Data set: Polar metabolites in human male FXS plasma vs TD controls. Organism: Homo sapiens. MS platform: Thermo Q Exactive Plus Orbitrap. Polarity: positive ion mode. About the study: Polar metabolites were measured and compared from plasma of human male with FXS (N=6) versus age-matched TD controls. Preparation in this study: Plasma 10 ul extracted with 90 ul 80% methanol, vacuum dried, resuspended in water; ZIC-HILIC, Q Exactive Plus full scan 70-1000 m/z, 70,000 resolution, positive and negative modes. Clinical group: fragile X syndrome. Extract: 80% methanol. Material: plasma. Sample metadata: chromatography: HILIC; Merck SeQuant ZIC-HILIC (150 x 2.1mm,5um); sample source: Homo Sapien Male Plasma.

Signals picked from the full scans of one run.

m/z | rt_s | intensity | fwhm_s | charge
198.124 | 904 | 4.2e4 | 30 | -
959.437 | 907 | 6.2e4 | 14 | -
150.112 | 907 | 4.0e4 | 9 | -
132.089 | 907 | 3.9e4 | 10 | -
966.441 | 909 | 1.1e5 | 22 | -
188.092 | 909 | 4.9e4 | 22 | -
169.133 | 909 | 4.5e4 | 32 | -
122.077 | 909 | 4.1e4 | 23 | -
119.086 | 910 | 1.0e5 | 22 | -
915.783 | 910 | 7.7e4 | 19 | -
278.903 | 910 | 4.5e4 | 16 | -
156.991 | 913 | 4.1e4 | 20 | -
128.107 | 913 | 3.9e4 | 16 | -
133.079 | 915 | 4.9e4 | 33 | -
127.050 | 915 | 4.8e4 | 13 | -
197.008 | 915 | 3.7e4 | 20 | -
148.108 | 916 | 4.2e4 | 9 | -
278.995 | 917 | 5.9e4 | 45 | -
142.948 | 917 | 4.8e4 | 12 | -
112.095 | 917 | 4.5e4 | 32 | -
167.118 | 917 | 4.4e4 | 13 | -
105.106 | 919 | 8.7e4 | 20 | -
239.160 | 919 | 5.3e4 | 59 | -
316.190 | 919 | 4.7e4 | 42 | -
180.102 | 919 | 3.6e4 | 9 | -
195.113 | 922 | 4.7e4 | 13 | -
116.127 | 923 | 6.6e4 | 41 | -
204.087 | 923 | 5.4e4 | 25 | -
172.112 | 923 | 4.8e4 | 17 | -
136.076 | 923 | 4.3e4 | 23 | -
118.091 | 926 | 7.4e4 | 87 | -
136.097 | 928 | 4.9e4 | 17 | -
91.095 | 928 | 4.5e4 | 51 | -
96.064 | 929 | 4.2e4 | 17 | -
156.102 | 930 | 4.6e4 | 28 | -
126.103 | 932 | 3.1e5 | 64 | -
966.551 | 932 | 8.3e4 | 30 | -
138.091 | 932 | 5.3e4 | 41 | -
105.099 | 935 | 6.7e4 | 6 | -
250.051 | 935 | 5.8e4 | 32 | -
119.085 | 936 | 1.1e5 | 10 | -
120.081 | 936 | 4.2e4 | 16 | -
74.099 | 938 | 5.7e4 | 6 | -
105.106 | 938 | 5.6e4 | 10 | -
908.887 | 938 | 5.5e4 | 7 | -
105.074 | 938 | 5.2e4 | 9 | -
230.150 | 938 | 5.1e4 | 26 | -
101.060 | 938 | 4.5e4 | 10 | -
211.108 | 938 | 4.0e4 | 10 | -
132.089 | 941 | 4.1e4 | 12 | -
173.128 | 942 | 5.6e4 | 32 | -
166.064 | 942 | 5.3e4 | 48 | -
122.086 | 942 | 5.1e4 | 59 | -
173.092 | 942 | 4.6e4 | 13 | -
278.995 | 942 | 4.3e4 | 17 | -
123.060 | 942 | 4.2e4 | 12 | -
959.437 | 943 | 5.8e4 | 14 | -
147.076 | 943 | 5.8e4 | 71 | -
127.050 | 943 | 4.7e4 | 32 | -
966.494 | 948 | 1.0e5 | 16 | -
272.185 | 948 | 5.3e4 | 30 | -
144.102 | 948 | 4.2e4 | 16 | -
220.133 | 951 | 4.3e4 | 9 | -
210.112 | 951 | 3.3e4 | 12 | -
115.095 | 952 | 3.6e4 | 14 | -
118.091 | 954 | 6.4e4 | 13 | -
198.124 | 954 | 3.7e4 | 10 | -
119.086 | 955 | 9.3e4 | 9 | -
316.190 | 955 | 4.3e4 | 13 | -
230.140 | 955 | 4.1e4 | 29 | -
165.102 | 955 | 4.0e4 | 16 | -
116.118 | 955 | 3.7e4 | 13 | -
134.118 | 957 | 5.6e4 | 19 | -
279.101 | 957 | 5.5e4 | 30 | -
235.913 | 957 | 4.2e4 | 26 | -
75.094 | 957 | 3.7e4 | 13 | -
192.138 | 958 | 4.6e4 | 41 | -
105.074 | 958 | 4.3e4 | 14 | -
233.915 | 958 | 4.2e4 | 33 | -
101.060 | 958 | 3.9e4 | 9 | -
178.035 | 958 | 3.4e4 | 9 | -
119.086 | 959 | 9.1e4 | 7 | -
79.042 | 959 | 4.9e4 | 45 | -
375.013 | 959 | 4.8e4 | 9 | -
156.991 | 959 | 4.6e4 | 28 | -
195.113 | 959 | 4.6e4 | 19 | -
156.102 | 961 | 4.9e4 | 7 | -
915.734 | 961 | 4.8e4 | 10 | -
141.121 | 961 | 4.6e4 | 30 | -
168.113 | 961 | 4.3e4 | 17 | -
118.091 | 962 | 6.4e4 | 10 | -
204.087 | 962 | 5.2e4 | 33 | -
239.149 | 962 | 4.7e4 | 49 | -
126.066 | 962 | 4.6e4 | 25 | -
136.097 | 962 | 4.5e4 | 23 | -
168.138 | 962 | 4.5e4 | 12 | -
74.099 | 967 | 6.3e4 | 7 | -
127.058 | 967 | 3.7e4 | 17 | -
205.086 | 968 | 4.1e4 | 13 | -
180.044 | 968 | 4.0e4 | 12 | -
119.085 | 970 | 1.1e5 | 9 | -
352.971 | 971 | 4.4e4 | 25 | -
180.138 | 971 | 3.9e4 | 14 | -
133.079 | 971 | 3.5e4 | 7 | -
168.065 | 972 | 5.5e4 | 52 | -
128.107 | 972 | 4.9e4 | 32 | -
118.091 | 974 | 6.7e4 | 14 | -
101.060 | 974 | 4.7e4 | 17 | -
182.081 | 974 | 4.5e4 | 13 | -
180.102 | 974 | 3.7e4 | 12 | -
126.103 | 975 | 3.1e5 | 12 | -
118.083 | 975 | 6.0e4 | 9 | -
143.118 | 975 | 4.2e4 | 17 | -
187.144 | 975 | 3.8e4 | 9 | -
87.044 | 977 | 5.1e4 | 17 | -
109.101 | 977 | 3.9e4 | 14 | -
225.144 | 978 | 4.2e4 | 14 | -
140.997 | 978 | 3.8e4 | 10 | -
126.102 | 981 | 2.8e5 | 6 | -
165.113 | 981 | 4.4e4 | 33 | -
193.122 | 983 | 4.9e4 | 10 | -
